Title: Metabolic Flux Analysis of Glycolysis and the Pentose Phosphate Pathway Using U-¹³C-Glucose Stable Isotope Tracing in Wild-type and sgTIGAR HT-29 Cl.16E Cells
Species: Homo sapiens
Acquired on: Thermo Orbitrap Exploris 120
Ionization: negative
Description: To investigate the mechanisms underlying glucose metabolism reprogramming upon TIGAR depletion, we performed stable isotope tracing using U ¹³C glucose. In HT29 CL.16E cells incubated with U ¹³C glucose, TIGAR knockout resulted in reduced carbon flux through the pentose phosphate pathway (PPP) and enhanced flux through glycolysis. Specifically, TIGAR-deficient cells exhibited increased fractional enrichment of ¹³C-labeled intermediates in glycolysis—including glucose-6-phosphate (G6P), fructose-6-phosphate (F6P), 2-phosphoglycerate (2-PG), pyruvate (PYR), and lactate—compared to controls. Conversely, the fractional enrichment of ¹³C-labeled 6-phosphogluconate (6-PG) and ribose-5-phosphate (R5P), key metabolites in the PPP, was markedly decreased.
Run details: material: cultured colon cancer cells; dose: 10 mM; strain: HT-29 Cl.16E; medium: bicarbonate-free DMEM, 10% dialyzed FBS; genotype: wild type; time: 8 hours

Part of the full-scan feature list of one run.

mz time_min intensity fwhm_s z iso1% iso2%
616.1102 6.44 4.2e5 3 1 54 22
402.0109 6.44 4.0e5 3 1 17 -
610.0900 6.44 2.8e5 3 1 15 -
272.8832 6.45 2.3e5 11 - - -
141.0170 6.46 1.8e6 5 1 5 -
282.9577 6.46 2.4e5 10 - - -
146.9660 6.47 8.3e5 7 - - -
197.0398 6.47 3.7e5 2 - - -
752.1018 6.48 5.8e5 3 1 42 -
625.0370 6.48 4.8e5 3 1 16 6
747.0852 6.48 1.1e6 4 1 24 8
620.0202 6.48 6.7e5 3 1 17 5
769.0671 6.48 3.2e5 3 1 23 10
630.0538 6.48 2.1e5 3 1 35 13
742.0684 6.49 1.6e6 3 1 23 7
195.0331 6.49 1.3e6 2 - - -
764.0503 6.49 4.3e5 3 1 26 9
305.0231 6.49 1.8e5 10 - - -
114.0189 6.50 4.7e5 2 - - -
143.9915 6.51 2.7e5 9 - - -
113.0155 6.51 7.6e5 3 - - -
141.0170 6.52 1.7e6 3 - - -
116.9286 6.52 6.3e5 2 - - -
175.0158 6.52 2.7e5 3 - - -
114.0188 6.52 1.1e6 1 - - -
115.0222 6.53 1.7e6 1 - - -
116.0256 6.53 9.2e5 1 - - -
177.0226 6.54 4.4e5 1 - - -
178.0259 6.54 4.0e5 1 - - -
610.1130 6.54 4.1e5 7 - - -
612.1203 6.54 2.6e5 4 1 36 -
179.0292 6.54 2.1e5 1 - - -
141.0170 6.56 1.4e6 5 - - -
178.0259 6.56 5.5e5 2 - - -
85.0295 6.56 3.0e5 2 - - -
300.0103 6.56 8.8e5 3 - - -
296.0038 6.56 4.7e5 3 1 18 77
301.0138 6.56 3.2e5 3 - - -
341.0538 6.56 2.8e5 3 - - -
342.0572 6.56 2.7e5 3 1 38 -
374.9775 6.56 2.6e5 2 1 17 -
299.0069 6.57 1.0e6 3 - - -
177.0226 6.57 6.5e5 2 - - -
531.9419 6.57 5.6e5 3 1 29 28
339.0470 6.57 5.2e5 3 1 27 -
73.0295 6.57 3.6e5 4 - - -
372.9707 6.57 2.1e5 2 - - -
533.9484 6.57 2.1e5 4 - - -
168.9993 6.57 1.8e5 4 - - -
509.9600 6.57 1.6e6 4 1 35 -
294.9934 6.57 1.5e6 3 - - -
511.9666 6.57 7.8e5 3 1 51 -
117.0194 6.57 5.3e5 3 - - -
293.9972 6.57 4.6e5 3 - - -
591.9507 6.57 3.2e5 3 1 53 -
526.9252 6.57 2.1e5 5 - - -
504.9432 6.57 6.9e5 4 - - -
337.0405 6.57 4.0e5 4 - - -
499.9658 6.57 2.7e5 3 2 74 -
298.0103 6.57 2.0e5 3 - - -
299.0138 6.57 2.0e5 2 - - -
217.0030 6.58 9.6e5 7 - - -
572.9789 6.58 7.7e5 5 1 12 -
509.9478 6.58 3.2e5 4 2 31 -
531.9293 6.58 2.7e5 4 1 39 -
496.4543 6.58 2.3e5 5 - - -
201.0255 6.58 1.6e6 7 1 15 18
78.9591 6.58 1.5e6 8 - - -
564.9517 6.58 1.1e6 4 1 24 13
411.0217 6.58 5.7e5 6 - - -
486.9747 6.58 5.6e5 4 - - -
135.0209 6.58 4.7e5 1 - - -
251.9617 6.58 4.7e5 6 - - -
498.9629 6.58 2.3e5 3 2 79 -
397.9201 6.59 1.2e6 5 1 14 15
571.9762 6.59 1.1e6 5 - - -
255.4733 6.59 5.2e5 5 - - -
410.9139 6.59 2.1e5 4 - - -
485.9711 6.59 1.9e5 4 - - -
255.4689 6.59 1.9e5 4 - - -
114.0301 6.59 1.8e5 3 - - -
402.9949 6.59 1.2e6 5 - - -
254.4701 6.59 1.0e6 5 2 39 -
178.0259 6.59 6.5e5 1 - - -
415.9307 6.60 7.3e5 5 1 16 -
173.0091 6.60 1.6e6 6 - - -
87.0087 6.60 1.3e6 10 - - -
177.0225 6.60 7.9e5 2 - - -
86.0328 6.60 6.1e5 9 - - -
176.0192 6.60 4.4e5 9 - - -
563.0540 6.60 3.9e5 4 - - -
392.9033 6.60 3.2e5 5 - - -
235.9737 6.60 3.0e5 5 - - -
89.0429 6.60 2.3e5 7 - - -
879.6200 6.60 2.2e5 2 1 65 -
134.0361 6.60 2.0e5 7 - - -
410.0184 6.61 1.0e6 5 - - -
90.0188 6.61 4.9e5 9 - - -
168.9894 6.61 4.8e5 37 - - -
255.9750 6.61 4.4e5 5 - - -
